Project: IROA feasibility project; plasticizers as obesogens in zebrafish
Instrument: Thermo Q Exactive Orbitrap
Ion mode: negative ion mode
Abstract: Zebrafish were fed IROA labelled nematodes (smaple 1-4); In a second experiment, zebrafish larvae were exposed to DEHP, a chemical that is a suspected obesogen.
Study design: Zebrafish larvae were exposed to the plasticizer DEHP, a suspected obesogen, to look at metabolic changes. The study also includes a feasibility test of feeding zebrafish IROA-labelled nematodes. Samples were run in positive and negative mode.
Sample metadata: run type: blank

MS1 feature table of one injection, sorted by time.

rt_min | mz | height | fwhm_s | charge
15.09 | 271.228 | 7.1e4 | 3 | 1
15.09 | 297.244 | 5.1e4 | 3 | 1
15.09 | 299.260 | 2.6e4 | 3 | 1
15.09 | 90.998 | 2.1e4 | 12 | -
15.10 | 126.905 | 9.4e3 | 10 | -
15.11 | 384.862 | 1.0e4 | 20 | -
15.11 | 136.909 | 2.1e4 | 124 | -
15.12 | 172.868 | 2.7e4 | 113 | -
15.13 | 93.007 | 2.8e4 | 73 | -
15.13 | 829.583 | 6.7e4 | 10 | -
15.13 | 269.212 | 4.8e4 | 3 | 1
15.14 | 180.900 | 3.5e4 | 145 | -
15.15 | 91.030 | 3.7e4 | 10 | -
15.16 | 220.853 | 2.3e4 | 96 | -
15.17 | 334.253 | 2.1e4 | 3 | 1
15.18 | 344.280 | 2.4e4 | 3 | 1
15.20 | 827.560 | 8.9e3 | 17 | -
15.20 | 92.007 | 5.9e4 | 4 | -
15.20 | 264.161 | 2.3e4 | 4 | 1
15.21 | 163.063 | 1.6e4 | 2 | -
15.22 | 829.584 | 7.2e4 | 3 | -
15.22 | 164.836 | 1.6e4 | 90 | -
15.23 | 297.244 | 2.0e4 | 3 | -
15.24 | 536.179 | 9.9e3 | 13 | -
15.24 | 611.160 | 6.0e4 | 4 | 1
15.24 | 161.046 | 9.1e3 | 2 | -
15.25 | 91.030 | 3.4e4 | 3 | -
15.25 | 829.641 | 1.2e4 | 47 | -
15.26 | 93.028 | 1.0e4 | 13 | -
15.29 | 839.600 | 2.1e4 | 124 | -
15.29 | 90.999 | 1.8e4 | 3 | -
15.30 | 831.583 | 8.6e3 | 8 | -
15.31 | 163.063 | 1.9e4 | 1 | -
15.31 | 121.041 | 8.9e3 | 2 | -
15.31 | 123.056 | 8.8e3 | 7 | -
15.31 | 429.286 | 1.0e4 | 3 | 1
15.32 | 299.259 | 1.7e4 | 4 | 1
15.34 | 326.902 | 1.7e4 | 125 | -
15.34 | 182.896 | 1.5e4 | 78 | -
15.35 | 509.011 | 9.3e3 | 2 | -
15.35 | 92.007 | 6.0e4 | 47 | -
15.36 | 829.581 | 6.7e4 | 30 | -
15.36 | 264.161 | 1.5e4 | 4 | -
15.38 | 91.022 | 1.5e4 | 32 | -
15.40 | 816.571 | 1.2e4 | 17 | -
15.41 | 297.244 | 1.8e4 | 3 | 1
15.41 | 428.208 | 8.9e3 | 3 | -
15.43 | 309.146 | 1.2e4 | 9 | -
15.44 | 489.182 | 2.7e4 | 161 | -
15.44 | 128.878 | 1.6e4 | 98 | -
15.45 | 220.147 | 7.3e4 | 3 | 1
15.45 | 896.560 | 1.6e4 | 39 | -
15.45 | 838.597 | 3.7e4 | 151 | -
15.45 | 117.046 | 1.0e4 | 9 | -
15.45 | 871.555 | 8.6e3 | 16 | -
15.46 | 840.594 | 8.8e3 | 11 | -
15.47 | 852.578 | 1.4e4 | 88 | -
15.48 | 630.885 | 9.5e3 | 4 | -
15.48 | 94.980 | 1.7e4 | 62 | -
15.50 | 93.020 | 1.2e4 | 14 | -
15.51 | 490.185 | 9.4e3 | 23 | -
15.52 | 104.025 | 1.1e4 | 2 | -
15.52 | 90.009 | 1.1e4 | 3 | -
15.52 | 172.063 | 8.9e3 | 15 | -
15.53 | 829.641 | 1.2e4 | 16 | -
15.54 | 768.557 | 1.0e4 | 12 | -
15.55 | 855.661 | 1.3e4 | 9 | -
15.55 | 752.556 | 9.0e3 | 12 | -
15.57 | 112.998 | 4.6e4 | 2 | -
15.57 | 91.026 | 1.0e4 | 92 | -
15.59 | 897.564 | 9.7e3 | 11 | -
15.59 | 186.079 | 8.9e3 | 2 | -
15.60 | 92.928 | 5.0e4 | 32 | -
15.60 | 94.924 | 3.7e4 | 6 | -
15.60 | 768.556 | 1.2e4 | 18 | 1
15.61 | 309.146 | 1.6e4 | 2 | -
15.61 | 491.180 | 1.1e4 | 62 | -
15.62 | 943.205 | 1.2e4 | 21 | -
15.64 | 90.999 | 1.6e4 | 7 | -
15.64 | 297.244 | 1.6e4 | 3 | -
15.64 | 95.025 | 1.1e4 | 21 | -
15.65 | 286.861 | 1.0e4 | 2 | -
15.65 | 288.859 | 9.9e3 | 4 | -
15.67 | 359.085 | 1.1e4 | 3 | -
15.67 | 137.024 | 9.0e3 | 15 | -
15.68 | 581.138 | 8.3e4 | 3 | 1
15.68 | 571.111 | 3.7e4 | 3 | 1
15.68 | 224.027 | 2.5e4 | 3 | -
15.68 | 285.065 | 2.0e4 | 3 | -
15.68 | 225.025 | 1.8e4 | 3 | -
15.68 | 91.022 | 6.0e4 | 4 | -
15.68 | 297.047 | 3.1e4 | 4 | -
15.68 | 316.075 | 1.5e4 | 3 | -
15.68 | 133.041 | 9.2e3 | 2 | -
15.68 | 792.528 | 8.8e3 | 3 | -
15.69 | 512.879 | 8.6e3 | 9 | -
15.69 | 896.558 | 1.4e4 | 4 | -
15.71 | 951.237 | 1.4e4 | 25 | -
15.75 | 163.063 | 2.3e4 | 3 | -
15.75 | 952.239 | 1.4e4 | 25 | -
15.75 | 138.067 | 1.2e4 | 3 | -
15.75 | 189.078 | 9.4e3 | 2 | -
15.76 | 149.047 | 1.5e4 | 4 | -
15.76 | 896.571 | 1.3e4 | 6 | -
15.76 | 127.051 | 9.1e3 | 10 | -
15.76 | 186.078 | 9.0e3 | 3 | -
15.77 | 953.230 | 1.4e4 | 17 | -
15.79 | 817.579 | 8.7e3 | 4 | -
15.80 | 295.189 | 3.7e4 | 3 | 1
15.80 | 363.176 | 1.8e4 | 2 | -
15.80 | 90.998 | 1.8e4 | 4 | -
15.80 | 941.203 | 1.1e4 | 15 | 1
15.80 | 829.652 | 1.0e4 | 3 | -
15.80 | 273.207 | 9.6e3 | 3 | -
15.80 | 855.597 | 1.2e4 | 7 | -
15.80 | 431.164 | 1.2e4 | 3 | -
15.80 | 312.179 | 1.0e4 | 3 | -
15.81 | 829.581 | 6.2e4 | 14 | -
15.82 | 365.246 | 1.3e4 | 3 | 1
15.82 | 375.275 | 1.0e4 | 3 | -
15.83 | 816.571 | 1.5e4 | 28 | -
15.85 | 829.641 | 1.2e4 | 5 | -
15.85 | 894.410 | 1.1e4 | 35 | -
15.86 | 90.998 | 1.6e4 | 1 | -
15.88 | 286.861 | 1.0e4 | 4 | -
15.88 | 349.275 | 9.0e3 | 2 | -
15.89 | 123.056 | 1.5e4 | 11 | -
15.89 | 104.025 | 9.7e3 | 2 | -
15.93 | 855.596 | 1.2e4 | 3 | -
15.93 | 104.025 | 1.2e4 | 2 | -
15.93 | 186.078 | 1.1e4 | 4 | -
15.93 | 112.015 | 9.5e3 | 27 | -
15.94 | 262.976 | 9.4e3 | 24 | -
15.96 | 829.641 | 9.0e3 | 2 | -
15.96 | 488.188 | 9.4e3 | 3 | -
15.98 | 447.153 | 9.2e3 | 4 | -
15.98 | 457.184 | 6.1e4 | 5 | 1
15.98 | 297.244 | 1.8e4 | 3 | -
15.98 | 896.571 | 1.5e4 | 3 | -
15.99 | 163.063 | 2.8e4 | 4 | -
15.99 | 175.062 | 1.3e4 | 4 | -
15.99 | 138.067 | 1.2e4 | 3 | -
15.99 | 134.072 | 1.2e4 | 7 | -
15.99 | 198.078 | 9.8e3 | 1 | -
16.00 | 186.078 | 9.2e3 | 3 | -
16.02 | 896.559 | 1.4e4 | 63 | -
16.03 | 829.584 | 5.7e4 | 10 | -
16.04 | 92.928 | 2.8e4 | 56 | -
16.05 | 91.030 | 4.4e4 | 72 | -
16.05 | 812.581 | 4.8e4 | 126 | -
16.05 | 870.544 | 1.5e4 | 55 | -
16.06 | 829.641 | 9.2e3 | 12 | -
16.08 | 253.217 | 5.5e4 | 3 | 1
16.08 | 832.607 | 4.4e4 | 133 | -
16.08 | 365.246 | 3.1e4 | 4 | 1
16.08 | 375.275 | 2.3e4 | 3 | 1
16.08 | 321.204 | 1.2e4 | 2 | -
16.08 | 138.067 | 1.0e4 | 5 | -
16.12 | 150.067 | 1.0e4 | 8 | -
16.13 | 829.573 | 5.5e4 | 3 | -
16.14 | 855.597 | 1.3e4 | 13 | -
16.14 | 896.569 | 1.2e4 | 5 | -
16.17 | 369.301 | 8.7e3 | 3 | -
16.19 | 620.855 | 8.6e3 | 3 | -
16.19 | 386.197 | 5.7e4 | 3 | 1
16.20 | 161.047 | 1.0e4 | 5 | -
16.21 | 490.184 | 1.0e4 | 2 | -
16.21 | 525.151 | 1.7e4 | 6 | -
16.21 | 241.218 | 9.1e3 | 3 | -
16.22 | 112.979 | 2.1e4 | 2 | -
16.22 | 813.582 | 2.6e4 | 124 | -
16.22 | 90.998 | 1.8e4 | 6 | -
16.23 | 279.233 | 4.4e4 | 3 | 1
16.23 | 523.155 | 3.4e4 | 5 | 1
16.23 | 550.171 | 2.0e4 | 5 | 1
16.25 | 855.597 | 1.3e4 | 3 | -
16.26 | 852.579 | 8.9e3 | 8 | -
16.27 | 855.585 | 1.4e4 | 3 | -
16.28 | 423.178 | 1.1e4 | 8 | -
16.28 | 241.218 | 1.1e4 | 4 | -
16.28 | 477.166 | 1.0e4 | 6 | -
16.29 | 407.204 | 1.7e4 | 7 | -
16.31 | 787.568 | 1.2e4 | 37 | -
16.32 | 870.553 | 1.0e4 | 2 | -
16.34 | 829.573 | 4.7e4 | 4 | -
16.35 | 124.051 | 2.1e4 | 23 | -
16.35 | 855.597 | 1.6e4 | 10 | -
16.36 | 351.252 | 2.1e4 | 7 | -
16.37 | 329.270 | 1.2e4 | 5 | -
16.38 | 109.041 | 5.3e4 | 10 | -
16.38 | 122.036 | 2.6e4 | 41 | -
16.38 | 163.063 | 2.4e4 | 2 | -
16.38 | 297.244 | 2.0e4 | 3 | -
16.38 | 148.051 | 1.8e4 | 2 | -
16.38 | 149.047 | 1.4e4 | 8 | -
16.38 | 172.063 | 1.3e4 | 1 | -
16.38 | 121.041 | 1.0e4 | 5 | -
16.38 | 123.902 | 9.9e3 | 16 | -
16.38 | 104.025 | 9.1e3 | 5 | -
16.38 | 164.047 | 8.8e3 | 1 | -
16.38 | 150.067 | 8.7e3 | 1 | -
16.39 | 92.007 | 5.8e4 | 59 | -
16.39 | 138.067 | 1.0e4 | 2 | -
16.39 | 90.009 | 9.2e3 | 2 | -
16.39 | 299.260 | 1.2e4 | 5 | 1
16.40 | 93.007 | 2.4e4 | 15 | -
16.41 | 455.206 | 2.9e4 | 92 | -
16.42 | 107.044 | 2.9e4 | 13 | -
16.42 | 814.584 | 8.7e3 | 9 | -
16.43 | 186.078 | 1.0e4 | 2 | -
16.44 | 829.584 | 4.9e4 | 9 | -
16.46 | 90.998 | 1.6e4 | 5 | -
16.46 | 855.585 | 1.2e4 | 3 | -
16.47 | 501.209 | 1.4e4 | 111 | -
16.47 | 386.197 | 1.3e4 | 2 | -
16.48 | 184.063 | 1.1e4 | 3 | -
16.48 | 184.984 | 9.9e3 | 27 | -
16.49 | 445.177 | 2.2e4 | 89 | -
16.49 | 855.597 | 1.8e4 | 33 | -
16.49 | 91.030 | 3.8e4 | 5 | -
16.49 | 456.207 | 1.0e4 | 22 | -
16.50 | 500.213 | 1.8e4 | 129 | -
16.50 | 894.410 | 1.0e4 | 20 | -
16.50 | 833.610 | 2.3e4 | 121 | -
16.51 | 107.025 | 1.2e4 | 9 | -
16.51 | 175.062 | 9.9e3 | 3 | -
16.51 | 161.046 | 9.4e3 | 3 | -
16.51 | 140.047 | 8.9e3 | 4 | -
16.53 | 241.218 | 1.9e4 | 3 | -
16.56 | 893.409 | 1.9e4 | 37 | -
16.57 | 726.542 | 2.3e4 | 36 | 1
16.57 | 84.990 | 1.7e4 | 31 | -
16.57 | 499.211 | 5.4e4 | 156 | -
16.57 | 426.922 | 2.3e4 | 112 | -
16.58 | 498.214 | 1.4e4 | 55 | -
16.60 | 279.233 | 1.1e4 | 2 | -
16.61 | 829.641 | 8.7e3 | 12 | -
16.61 | 856.667 | 3.0e4 | 62 | -
16.62 | 142.982 | 1.8e4 | 183 | -
16.63 | 91.030 | 4.2e4 | 6 | -
16.64 | 857.666 | 1.3e4 | 43 | -
16.65 | 829.584 | 5.1e4 | 29 | -
16.65 | 804.632 | 1.2e4 | 37 | -
16.66 | 494.912 | 2.4e4 | 72 | -
16.67 | 90.998 | 1.6e4 | 10 | -
16.68 | 112.998 | 5.2e4 | 3 | -
16.69 | 316.075 | 2.0e4 | 3 | -
16.69 | 91.022 | 7.3e4 | 3 | -
16.69 | 645.129 | 5.5e4 | 3 | 1
16.69 | 166.040 | 3.8e4 | 7 | 1
16.69 | 387.098 | 1.1e4 | 2 | 1
16.69 | 359.084 | 1.1e4 | 3 | -
16.70 | 297.047 | 3.7e4 | 4 | 1
16.70 | 93.007 | 2.9e4 | 23 | -
16.70 | 211.046 | 2.1e4 | 6 | -
16.70 | 157.011 | 2.0e4 | 96 | -
16.70 | 149.009 | 1.2e4 | 5 | -
16.70 | 659.155 | 1.0e4 | 2 | -
16.71 | 285.065 | 1.0e4 | 3 | -
16.71 | 224.028 | 9.4e3 | 12 | -
16.74 | 854.591 | 4.3e4 | 74 | -
16.74 | 562.896 | 1.9e4 | 72 | -
16.74 | 855.656 | 5.1e4 | 67 | -
16.74 | 385.938 | 9.0e3 | 10 | -
16.75 | 786.563 | 2.0e4 | 80 | -
16.76 | 407.204 | 1.6e4 | 5 | -
16.76 | 238.891 | 1.2e4 | 24 | -
16.76 | 834.615 | 9.1e3 | 5 | -
16.77 | 484.880 | 1.7e4 | 39 | -
16.77 | 105.001 | 1.3e4 | 7 | -
16.79 | 212.979 | 1.3e4 | 34 | -
16.80 | 429.303 | 4.1e4 | 7 | 1
16.81 | 178.842 | 2.0e4 | 37 | -
16.81 | 942.367 | 9.2e3 | 8 | -
16.82 | 416.894 | 2.1e4 | 113 | -
16.82 | 137.986 | 1.9e4 | 133 | -
16.83 | 154.037 | 2.3e4 | 19 | -
16.83 | 176.843 | 1.9e4 | 26 | -
16.84 | 927.375 | 2.0e4 | 31 | -
16.84 | 620.856 | 1.3e4 | 15 | -
16.84 | 803.194 | 8.9e3 | 7 | -
16.84 | 90.998 | 1.8e4 | 13 | -
16.84 | 818.544 | 9.7e3 | 2 | -
16.85 | 113.018 | 1.9e4 | 58 | -
16.85 | 401.926 | 9.6e3 | 17 | -
16.85 | 86.986 | 8.7e3 | 15 | -
16.85 | 298.886 | 3.0e4 | 28 | -
16.85 | 172.958 | 1.3e4 | 30 | -
16.86 | 208.072 | 1.2e4 | 23 | -
16.86 | 171.020 | 9.2e3 | 10 | -
16.86 | 180.840 | 1.1e4 | 19 | -
16.86 | 136.015 | 9.3e3 | 7 | -
16.87 | 502.849 | 1.3e4 | 19 | -
16.87 | 146.072 | 1.0e4 | 4 | -
16.87 | 94.924 | 2.9e4 | 25 | -
16.87 | 228.902 | 2.7e4 | 27 | -
16.87 | 118.992 | 5.4e4 | 300 | -
16.87 | 82.971 | 2.0e4 | 30 | -
16.87 | 100.004 | 1.4e4 | 17 | -
16.88 | 121.944 | 5.0e4 | 29 | -
16.88 | 194.988 | 1.5e4 | 20 | -
16.88 | 138.988 | 1.3e4 | 28 | -
16.88 | 138.860 | 1.1e4 | 19 | -
16.88 | 570.839 | 1.0e4 | 17 | -
16.88 | 552.867 | 1.5e4 | 39 | -
16.88 | 174.002 | 1.2e4 | 19 | -
16.88 | 111.007 | 9.0e3 | 3 | -
16.89 | 323.910 | 1.0e4 | 12 | -
16.89 | 520.909 | 4.4e4 | 72 | -
16.89 | 896.570 | 1.3e4 | 12 | -
16.89 | 181.977 | 1.2e4 | 29 | -
16.90 | 136.863 | 7.2e4 | 61 | -
16.90 | 141.067 | 6.9e4 | 91 | -
16.90 | 92.928 | 4.3e4 | 20 | -
16.90 | 803.626 | 2.1e4 | 51 | -
16.91 | 452.921 | 7.2e4 | 242 | -
16.91 | 83.036 | 2.6e4 | 34 | -
16.91 | 230.899 | 2.0e4 | 22 | -
16.91 | 218.986 | 1.5e4 | 35 | -
16.91 | 817.579 | 1.4e4 | 19 | -
16.92 | 374.907 | 6.1e4 | 109 | -
16.92 | 500.854 | 2.0e4 | 24 | -
16.92 | 108.031 | 9.3e3 | 5 | -
16.92 | 132.031 | 8.7e3 | 9 | -
16.92 | 208.014 | 2.6e4 | 39 | -
16.92 | 630.885 | 1.3e4 | 23 | -
16.92 | 101.980 | 1.1e4 | 13 | -
16.92 | 228.994 | 1.0e4 | 14 | -
16.93 | 296.890 | 4.0e4 | 29 | -
16.93 | 144.992 | 2.8e4 | 96 | -
16.93 | 366.874 | 1.7e4 | 24 | -
16.93 | 164.836 | 1.5e4 | 24 | -
16.93 | 578.869 | 2.2e4 | 28 | -
16.93 | 286.861 | 1.3e4 | 20 | -
16.94 | 89.024 | 3.1e4 | 70 | -
16.94 | 84.990 | 2.2e4 | 24 | -
16.94 | 915.346 | 1.0e4 | 13 | -
16.94 | 170.944 | 5.6e4 | 86 | -
16.94 | 87.008 | 1.9e4 | 26 | -
16.94 | 126.905 | 1.3e4 | 24 | -
16.94 | 262.976 | 1.3e4 | 25 | -
16.94 | 90.981 | 1.1e4 | 39 | -
16.95 | 80.974 | 3.4e4 | 441 | -
16.95 | 580.865 | 9.4e3 | 11 | -
16.95 | 122.000 | 3.2e4 | 33 | -
16.95 | 432.864 | 1.8e4 | 20 | -
16.95 | 444.892 | 1.8e4 | 23 | -
16.95 | 137.967 | 1.3e4 | 21 | -
16.95 | 103.976 | 1.1e4 | 18 | -
16.96 | 92.928 | 4.1e4 | 4 | -
16.96 | 127.015 | 2.6e4 | 16 | -
16.96 | 141.923 | 2.5e4 | 24 | -
16.96 | 114.990 | 4.2e4 | 584 | -
16.96 | 90.998 | 1.6e4 | 6 | -
16.96 | 333.937 | 1.4e4 | 55 | -
16.96 | 826.556 | 9.2e3 | 5 | -
16.97 | 240.928 | 3.4e4 | 107 | -
16.97 | 816.572 | 2.1e4 | 44 | -
16.97 | 172.941 | 1.9e4 | 27 | -
16.97 | 646.858 | 1.1e4 | 18 | -
16.97 | 434.861 | 1.3e4 | 10 | -
16.97 | 130.957 | 1.0e4 | 8 | -
16.97 | 896.557 | 9.6e3 | 4 | -
16.97 | 442.892 | 4.6e4 | 72 | -
16.97 | 168.989 | 1.6e4 | 44 | -
16.97 | 138.019 | 9.5e3 | 22 | -
16.98 | 162.982 | 7.7e4 | 151 | -
16.98 | 829.652 | 1.2e4 | 5 | -
16.98 | 265.951 | 1.2e4 | 25 | -
16.98 | 210.009 | 1.1e4 | 17 | -
16.98 | 112.998 | 7.1e4 | 2 | -
16.98 | 364.878 | 2.5e4 | 25 | -
16.98 | 406.866 | 1.2e4 | 7 | -
16.98 | 917.346 | 1.0e4 | 18 | -
16.98 | 208.934 | 8.9e3 | 19 | -
16.99 | 538.126 | 2.1e4 | 4 | 1
16.99 | 114.934 | 1.1e4 | 5 | -
16.99 | 636.826 | 9.6e3 | 13 | -
17.00 | 588.895 | 2.4e4 | 42 | -
17.00 | 376.903 | 2.1e4 | 35 | -
17.00 | 117.928 | 3.0e4 | 4 | -
17.01 | 146.072 | 6.5e4 | 1 | -
17.01 | 189.078 | 6.2e4 | 1 | -
17.02 | 126.031 | 8.4e4 | 2 | -
17.02 | 151.063 | 5.4e4 | 1 | -
17.02 | 173.083 | 5.2e4 | 2 | -
17.02 | 164.058 | 3.4e4 | 1 | -
17.02 | 190.037 | 2.6e4 | 2 | -
17.02 | 189.053 | 2.4e4 | 1 | -
17.02 | 173.071 | 8.6e4 | 1 | -
17.02 | 184.051 | 8.4e4 | 3 | -
17.02 | 150.055 | 8.1e4 | 1 | -
17.02 | 173.059 | 7.9e4 | 2 | -
17.02 | 173.035 | 7.4e4 | 1 | -
17.02 | 148.063 | 7.3e4 | 2 | -
17.02 | 187.050 | 6.9e4 | 2 | -
17.02 | 151.026 | 6.7e4 | 4 | -
17.02 | 84.022 | 6.1e4 | 4 | -
17.02 | 179.057 | 6.0e4 | 1 | -
17.02 | 163.026 | 6.0e4 | 2 | -
